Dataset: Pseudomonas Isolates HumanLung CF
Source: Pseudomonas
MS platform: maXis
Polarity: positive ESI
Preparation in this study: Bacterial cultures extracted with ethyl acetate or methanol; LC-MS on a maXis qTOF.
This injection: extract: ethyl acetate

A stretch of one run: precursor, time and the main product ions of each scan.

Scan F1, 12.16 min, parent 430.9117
158.9606;0.126
160.9702;0.067
178.0726;0.094
209.0420;0.061
213.1091;0.061
226.9507;1.000
227.9539;0.129
228.9510;0.070
284.7155;0.061
312.2770;0.062
362.9337;0.088
428.2592;0.074
429.1779;0.068
429.3166;0.174

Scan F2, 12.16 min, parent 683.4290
133.0974;0.056
147.1143;0.065
209.1140;0.060
232.8893;0.056
325.0664;0.076
381.1329;0.066
409.1661;0.065
430.0829;0.054
573.9922;0.061
586.2939;0.063
613.3358;0.082
614.3323;0.057
681.4117;0.095
683.4331;1.000

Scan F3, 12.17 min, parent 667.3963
189.0841;0.055
226.9528;0.093
244.1597;0.056
284.1685;0.058
311.2878;0.056
392.8962;0.056
407.4172;0.053
573.2822;0.063
624.7618;0.056
629.3744;1.000
630.3786;0.330
648.4101;0.055
665.5280;0.091
665.5837;0.083

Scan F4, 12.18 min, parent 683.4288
108.0811;0.058
201.1125;0.051
227.1255;0.070
250.1712;0.051
305.0894;0.052
327.0669;0.069
352.9079;0.052
466.8131;0.056
503.3154;0.057
613.3324;0.084
614.3360;0.060
678.2305;0.053
681.4138;0.129
683.4319;1.000

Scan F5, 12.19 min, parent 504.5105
226.1191;0.046
232.9830;0.042
245.1022;0.054
265.9636;0.052
331.0695;0.044
335.0966;0.044
337.8593;0.056
347.1827;0.047
388.8565;0.042
437.2318;0.114
477.6568;0.044
502.4921;0.169
502.5363;0.045
504.5137;1.000

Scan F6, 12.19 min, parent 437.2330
113.1300;0.066
132.9893;0.071
134.9977;0.052
149.0276;0.095
163.0947;0.046
191.1463;0.056
251.0405;0.057
301.2165;0.051
305.1624;0.052
394.3820;0.050
434.2061;0.101
434.3531;0.065
435.2777;0.123
437.2347;1.000

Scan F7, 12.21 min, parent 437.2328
176.9379;0.034
265.9689;0.032
300.9682;0.030
320.8614;0.027
331.2620;0.033
365.1149;0.027
368.9595;0.036
370.1276;0.026
401.4552;0.026
417.2466;0.027
430.9727;0.033
435.2207;0.057
435.3247;0.044
437.2365;1.000

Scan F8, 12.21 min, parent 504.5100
123.8924;0.031
133.0928;0.030
331.1932;0.032
354.0306;0.038
359.9628;0.033
366.8773;0.033
417.2263;0.037
437.2354;0.087
495.0016;0.034
501.2987;0.032
501.3317;0.044
502.3415;0.040
502.4922;0.111
504.5139;1.000

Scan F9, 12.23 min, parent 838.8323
158.9633;0.166
226.9507;1.000
227.9542;0.129
252.0443;0.138
305.9662;0.153
362.9265;0.200
430.9096;0.234
566.8884;0.398
634.8746;0.234
702.8720;0.385
771.4869;0.178
773.4818;0.170
774.4922;0.174
835.6016;0.135

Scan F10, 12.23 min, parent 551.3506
141.0871;0.051
224.1163;0.060
226.9486;0.055
254.1366;0.051
270.2771;0.137
287.1444;0.069
298.3118;0.075
311.2948;0.126
331.7292;0.058
349.0132;0.054
454.1845;0.053
481.2601;0.128
549.3460;0.076
551.3548;1.000

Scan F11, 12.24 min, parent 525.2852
122.0973;0.102
216.1434;0.102
402.2648;0.095
406.2211;0.095
439.1563;0.099
480.5191;0.120
522.5655;0.288
522.5949;0.633
523.2495;0.159
523.2678;0.125
523.4598;0.095
523.5706;0.309
523.5985;0.439
525.2909;1.000

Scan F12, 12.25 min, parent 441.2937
157.0757;0.056
200.1034;0.065
226.9484;0.121
265.9552;0.097
273.0941;0.055
304.9770;0.060
343.1495;0.062
353.2328;0.061
380.3824;0.063
397.9616;0.054
438.2360;0.084
439.2389;0.128
439.5306;0.060
441.2961;1.000

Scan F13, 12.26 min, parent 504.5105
155.0748;0.037
171.0614;0.055
230.0703;0.037
335.8360;0.037
368.6964;0.047
399.2368;0.042
414.9646;0.040
415.1713;0.039
437.2333;0.070
453.5307;0.039
498.7612;0.040
501.1279;0.037
502.4837;0.044
504.5113;1.000

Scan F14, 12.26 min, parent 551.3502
265.9594;0.083
270.2775;0.422
288.2856;0.086
298.3076;0.123
298.3500;0.086
311.2914;0.276
396.0627;0.086
418.9909;0.081
481.2534;0.135
483.2691;0.117
518.8303;0.084
549.3374;0.107
549.4587;0.093
551.3533;1.000

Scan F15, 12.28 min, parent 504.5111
133.0834;0.044
194.1536;0.040
265.9608;0.040
266.2841;0.039
276.1589;0.040
299.1757;0.042
310.2721;0.041
335.9749;0.045
339.1296;0.061
353.2220;0.044
437.2362;0.100
502.2792;0.079
502.3534;0.044
504.5121;1.000

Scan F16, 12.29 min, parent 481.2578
170.0897;0.091
213.1378;0.076
221.1385;0.079
275.1613;0.083
298.7354;0.074
311.1945;0.086
373.8763;0.077
375.1623;0.074
441.3000;0.192
442.2943;0.168
478.2789;0.084
479.2424;0.109
479.4459;0.074
481.2612;1.000

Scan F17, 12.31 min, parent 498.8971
158.9672;0.091
175.0187;0.075
226.9510;1.000
258.2706;0.066
316.1750;0.066
330.2419;0.065
358.1422;0.082
362.9309;0.353
416.4996;0.081
455.3107;0.093
457.2883;0.072
458.9381;0.093
496.4950;0.076
497.2693;0.104

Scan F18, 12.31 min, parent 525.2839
150.0328;0.109
214.0834;0.096
324.9590;0.136
372.7892;0.106
388.2667;0.109
395.1974;0.106
417.4584;0.169
459.1427;0.106
522.5610;0.735
522.5898;0.428
523.2947;0.161
523.4247;0.142
523.5628;0.372
525.2872;1.000

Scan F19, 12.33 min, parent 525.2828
297.2800;0.059
298.1692;0.060
298.3513;0.056
351.2290;0.054
368.2014;0.056
456.8437;0.056
457.2605;0.054
486.9786;0.063
522.5945;0.571
523.2576;0.099
523.4108;0.059
523.5605;0.298
523.6019;0.417
525.2894;1.000

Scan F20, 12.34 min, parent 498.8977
112.0705;0.112
158.9635;0.371
200.1606;0.119
226.9044;0.162
226.9515;1.000
227.9546;0.121
237.0771;0.117
275.1192;0.146
293.1095;0.117
294.9361;0.259
333.1156;0.144
362.9299;0.135
430.9051;0.142
456.3108;0.176

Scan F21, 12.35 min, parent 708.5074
439.2047;0.246
440.2084;0.072
495.2670;1.000
496.2705;0.267
497.2721;0.054
551.3289;0.561
552.3346;0.144
607.3896;0.168
608.3972;0.064
609.3906;0.032
663.4553;0.725
664.4587;0.284
665.4620;0.039
708.5120;0.704

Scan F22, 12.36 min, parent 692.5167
363.3309;0.132
439.2019;0.347
495.2676;0.812
495.3168;0.130
496.2776;0.136
551.5035;1.000
552.3340;0.150
552.5123;0.331
566.8888;0.164
663.4547;0.421
664.4525;0.216
688.4403;0.260
689.4442;0.302
692.5199;0.355

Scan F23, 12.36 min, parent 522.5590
183.1101;0.092
184.8914;0.092
226.9554;0.100
240.2308;0.090
283.1804;0.088
284.2992;0.090
289.1343;0.108
317.9178;0.116
387.2405;0.088
419.2208;0.086
421.2071;0.090
458.9370;0.088
519.3108;0.092
522.5622;1.000

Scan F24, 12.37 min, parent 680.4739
270.9771;0.066
439.2047;0.314
440.2062;0.145
495.2661;0.873
496.2689;0.229
551.3265;0.299
552.3317;0.204
607.3875;0.214
608.3978;0.080
614.3332;0.085
663.4531;1.000
664.4562;0.459
665.4648;0.162
666.4615;0.082

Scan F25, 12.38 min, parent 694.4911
226.9555;0.181
311.2888;0.159
439.2046;0.266
495.2679;0.514
496.2708;0.387
551.3240;0.335
551.5020;1.000
552.3284;0.173
552.5031;0.272
553.5114;0.175
663.4531;0.528
664.4585;0.254
691.4385;0.169
694.4874;0.375

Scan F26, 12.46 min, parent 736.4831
120.9640;0.254
164.0077;0.319
167.9830;0.187
184.0737;0.107
185.9881;0.137
226.9545;0.100
293.1908;0.106
301.2089;0.193
415.2244;0.153
437.2033;0.311
459.2548;0.204
480.2458;0.193
577.5192;0.300
736.4849;1.000

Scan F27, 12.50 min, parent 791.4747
158.9691;0.132
176.9948;0.096
198.9743;1.000
216.9286;0.116
226.9487;0.163
237.1314;0.106
422.8690;0.118
488.2465;0.142
509.2314;0.106
736.4756;0.104
749.4351;0.108
787.3999;0.136
788.4997;0.130
791.4802;0.724

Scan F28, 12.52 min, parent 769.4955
195.0021;0.926
198.9721;0.188
226.9512;0.492
362.9201;0.213
430.9147;0.426
498.8963;0.213
566.8883;0.380
575.4987;0.257
576.5181;0.202
701.4023;0.205
766.4706;0.290
767.4719;0.238
767.5295;0.191
769.4946;1.000

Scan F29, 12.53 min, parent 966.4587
186.2260;0.131
218.9416;0.120
226.9476;0.185
295.1583;0.126
430.9174;0.108
634.8832;0.111
760.4749;0.131
762.4956;1.000
763.5020;0.318
764.5040;0.133
830.4875;0.151
831.4960;0.321
898.4760;0.235
966.4631;0.350
